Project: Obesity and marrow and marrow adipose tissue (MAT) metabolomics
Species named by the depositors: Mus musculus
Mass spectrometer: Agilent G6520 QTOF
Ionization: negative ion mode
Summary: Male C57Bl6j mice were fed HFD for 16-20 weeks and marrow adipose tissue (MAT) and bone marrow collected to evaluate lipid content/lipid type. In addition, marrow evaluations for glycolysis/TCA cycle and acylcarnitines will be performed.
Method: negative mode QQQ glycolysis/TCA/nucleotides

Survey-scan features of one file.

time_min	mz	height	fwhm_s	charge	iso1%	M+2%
1.35	311.167	6.8e2	9	-	-	-
1.35	396.863	4.4e2	7	-	-	-
1.37	261.057	6.9e2	8	-	-	-
1.37	421.223	4.4e2	17	-	-	-
1.38	314.906	5.1e2	8	-	-	-
1.40	116.072	5.2e2	24	-	-	-
1.40	265.147	4.4e2	15	-	-	-
1.42	287.911	7.9e2	5	-	-	-
1.42	285.103	4.8e2	20	-	-	-
1.42	209.938	4.4e2	11	-	-	-
1.43	172.841	2.9e2	11	-	-	-
1.45	329.093	5.3e2	4	-	-	-
1.48	208.072	3.8e2	9	-	-	-
1.50	657.296	7.0e2	8	1	39	-
1.51	257.932	6.8e2	39	-	-	-
1.51	691.305	6.6e2	6	-	-	-
1.51	272.883	6.5e2	9	-	-	-
1.51	253.219	5.3e2	40	-	-	-
1.51	731.340	4.8e2	8	-	-	-
1.53	601.269	8.8e2	7	-	-	-
1.53	168.990	8.0e2	24	-	-	-
1.53	493.232	6.6e2	5	-	-	-
1.53	595.288	4.4e2	10	-	-	-
1.55	455.183	7.2e2	9	-	-	-
1.55	585.269	7.2e2	6	-	-	-
1.55	655.306	6.2e2	12	-	-	-
1.55	241.220	4.5e2	9	-	-	-
1.55	282.252	4.2e2	14	-	-	-
1.55	713.328	3.8e2	8	-	-	-
1.56	555.245	7.8e2	6	-	-	-
1.56	483.215	6.3e2	8	-	-	-
1.56	631.279	6.0e2	7	-	-	-
1.56	629.281	5.4e2	5	-	-	-
1.61	288.067	8.7e2	9	-	-	-
1.61	261.057	7.4e2	19	-	-	-
1.61	346.879	7.2e2	11	-	-	-
1.61	317.098	6.0e2	6	-	-	-
1.61	727.364	5.9e2	6	-	-	-
1.63	276.051	8.3e2	7	-	-	-
1.63	402.997	8.2e2	5	-	-	-
1.63	474.236	7.8e2	12	-	-	-
1.63	661.366	7.2e2	6	-	-	-
1.63	390.126	5.7e2	7	-	-	-
1.63	372.139	5.6e2	12	-	-	-
1.63	275.109	5.3e2	8	-	-	-
1.63	290.907	5.2e2	12	-	-	-
1.63	358.156	4.9e2	9	-	-	-
1.63	423.095	4.4e2	5	-	-	-
1.63	607.312	4.2e2	10	-	-	-
1.63	711.340	3.9e2	5	-	-	-
1.63	739.350	3.1e2	7	-	-	-
1.65	132.868	8.2e2	10	-	-	-
1.65	341.032	7.7e2	11	-	-	-
1.65	316.065	7.1e2	11	-	-	-
1.65	516.281	6.5e2	11	-	-	-
1.65	330.090	5.8e2	6	-	-	-
1.65	293.892	5.1e2	6	-	-	-
1.65	306.073	4.6e2	6	-	-	-
1.65	318.064	4.4e2	4	-	-	-
1.65	636.346	3.8e2	5	-	-	-
1.65	422.115	3.3e2	10	-	-	-
1.66	253.021	8.5e2	11	-	-	-
1.66	531.291	7.8e2	6	-	-	-
1.66	176.046	7.2e2	21	-	-	-
1.66	370.870	6.5e2	15	-	-	-
1.66	418.228	5.6e2	21	-	-	-
1.66	304.066	5.4e2	9	-	-	-
1.66	377.091	5.0e2	11	-	-	-
1.66	357.000	4.3e2	7	-	-	-
1.66	241.216	4.0e2	8	-	-	-
1.66	330.984	3.6e2	7	-	-	-
1.68	673.334	8.6e2	10	1	56	-
1.68	419.212	8.4e2	15	-	-	-
1.68	396.870	6.6e2	11	-	-	-
1.68	250.982	6.0e2	7	-	-	-
1.68	416.270	4.4e2	8	-	-	-
1.70	565.277	8.8e2	6	-	-	-
1.70	173.957	7.7e2	16	-	-	-
1.70	415.185	7.3e2	13	-	-	-
1.70	765.354	6.3e2	17	-	-	-
1.70	741.359	5.2e2	9	-	-	-
1.70	789.364	5.1e2	12	-	-	-
1.70	155.866	4.9e2	18	-	-	-
1.70	92.929	3.7e2	14	-	-	-
1.71	685.317	8.8e2	5	-	-	-
1.71	491.265	8.6e2	10	-	-	-
1.71	537.259	8.4e2	6	-	-	-
1.71	757.358	8.1e2	13	-	-	-
1.71	664.337	6.9e2	17	-	-	-
1.71	677.329	6.8e2	7	-	-	-
1.71	153.869	6.8e2	27	-	-	-
1.71	535.260	6.7e2	4	-	-	-
1.71	771.373	6.1e2	18	-	-	-
1.71	141.018	6.0e2	9	-	-	-
1.71	607.322	5.9e2	8	-	-	-
1.71	640.310	5.8e2	19	-	-	-
1.71	723.352	5.7e2	8	-	-	-
1.71	725.356	5.4e2	13	-	-	-
1.71	745.352	5.0e2	8	-	-	-
1.71	690.321	4.8e2	22	-	-	-
1.71	709.346	4.6e2	16	-	-	-
1.71	721.338	4.3e2	8	-	-	-
1.71	130.992	4.0e2	25	-	-	-
1.71	518.280	3.6e2	6	-	-	-
1.73	407.281	6.9e2	13	-	-	-
1.73	619.306	6.5e2	6	-	-	-
1.73	755.364	6.1e2	10	-	-	-
1.75	458.223	7.5e2	21	-	-	-
1.75	270.903	6.4e2	5	-	-	-
1.75	542.258	5.3e2	9	-	-	-
1.76	787.372	5.2e2	14	-	-	-
1.78	637.332	8.4e2	12	-	-	-
1.80	504.279	8.2e2	13	-	-	-
1.80	743.346	6.4e2	11	-	-	-
1.80	462.260	6.4e2	9	-	-	-
1.80	672.329	4.9e2	14	-	-	-
1.81	395.153	7.9e2	21	-	-	-
1.81	681.337	6.2e2	10	-	-	-
1.81	705.333	5.7e2	9	-	-	-
1.81	739.356	4.9e2	10	-	-	-
1.81	135.894	4.7e2	18	-	-	-
1.81	773.373	4.2e2	18	-	-	-
1.81	732.337	4.2e2	9	-	-	-
1.81	775.364	3.8e2	6	-	-	-
1.83	383.154	8.1e2	7	-	-	-
1.83	661.325	7.3e2	15	-	-	-
1.83	717.345	6.9e2	11	-	-	-
1.83	703.316	6.3e2	4	-	-	-
1.83	460.232	6.1e2	11	-	-	-
1.83	614.279	6.0e2	10	-	-	-
1.83	600.280	5.8e2	10	-	-	-
1.83	604.281	5.6e2	11	-	-	-
1.83	773.361	5.5e2	10	-	-	-
1.83	644.293	5.4e2	13	-	-	-
1.83	805.365	5.1e2	7	-	-	-
1.83	580.301	5.0e2	15	-	-	-
1.83	506.267	4.4e2	5	-	-	-
1.83	763.346	4.3e2	8	-	-	-
1.83	759.359	4.3e2	15	-	-	-
1.83	636.334	4.2e2	9	-	-	-
1.83	682.330	3.7e2	10	-	-	-
1.83	564.299	3.4e2	6	-	-	-
1.85	607.311	8.8e2	8	-	-	-
1.85	687.320	8.6e2	12	-	-	-
1.85	653.320	8.3e2	20	-	-	-
1.85	551.270	8.2e2	13	-	-	-
1.85	647.280	7.2e2	8	-	-	-
1.85	701.328	7.0e2	12	-	-	-
1.85	516.269	6.5e2	8	-	-	-
1.85	761.352	6.3e2	17	-	-	-
1.85	789.371	5.7e2	12	-	-	-
1.85	803.376	5.5e2	10	-	-	-
1.85	300.930	5.2e2	6	-	-	-
1.85	129.053	5.1e2	16	-	-	-
1.85	195.105	5.0e2	6	-	-	-
1.85	674.314	4.0e2	8	-	-	-
1.85	821.378	3.6e2	8	-	-	-
1.85	408.196	2.8e2	7	-	-	-
1.86	685.327	8.6e2	19	-	-	-
1.86	345.159	7.9e2	6	-	-	-
1.86	679.337	6.5e2	10	-	-	-
1.86	369.159	6.3e2	10	-	-	-
1.86	733.348	6.3e2	10	-	-	-
1.86	620.286	5.3e2	10	-	-	-
1.86	769.368	4.2e2	8	-	-	-
1.86	779.372	2.9e2	7	-	-	-
1.88	507.248	8.8e2	7	-	-	-
1.88	421.190	8.7e2	13	-	-	-
1.88	607.299	8.3e2	14	-	-	-
1.88	399.179	7.7e2	6	-	-	-
1.88	369.154	7.6e2	11	-	-	-
1.88	299.151	7.6e2	14	-	-	-
1.88	695.332	7.0e2	10	-	-	-
1.88	317.160	6.8e2	10	-	-	-
1.88	609.291	6.8e2	12	-	-	-
1.88	185.085	4.7e2	9	-	-	-
1.88	524.265	3.9e2	7	-	-	-
1.88	624.315	3.5e2	6	-	-	-
1.88	97.066	3.0e2	9	-	-	-
1.90	119.036	7.6e2	19	-	-	-
1.90	393.182	6.8e2	10	-	-	-
1.90	120.902	6.2e2	12	-	-	-
1.90	560.261	5.9e2	13	-	-	-
1.90	468.226	5.8e2	10	-	-	-
1.90	139.077	5.2e2	8	-	-	-
1.90	271.122	5.2e2	12	-	-	-
1.90	393.272	5.0e2	7	-	-	-
1.90	153.091	4.7e2	11	-	-	-
1.90	137.060	4.7e2	11	-	-	-
1.90	125.097	4.6e2	7	-	-	-
1.90	698.357	3.6e2	4	-	-	-
1.90	111.044	3.3e2	9	-	-	-
1.91	605.302	8.7e2	8	-	-	-
1.91	379.165	7.9e2	11	-	-	-
1.91	207.072	6.8e2	10	-	-	-
1.91	225.114	6.1e2	12	-	-	-
1.91	227.202	5.4e2	7	-	-	-
1.91	273.135	5.1e2	9	-	-	-
1.91	512.247	5.0e2	8	-	-	-
1.93	437.196	8.3e2	11	-	-	-
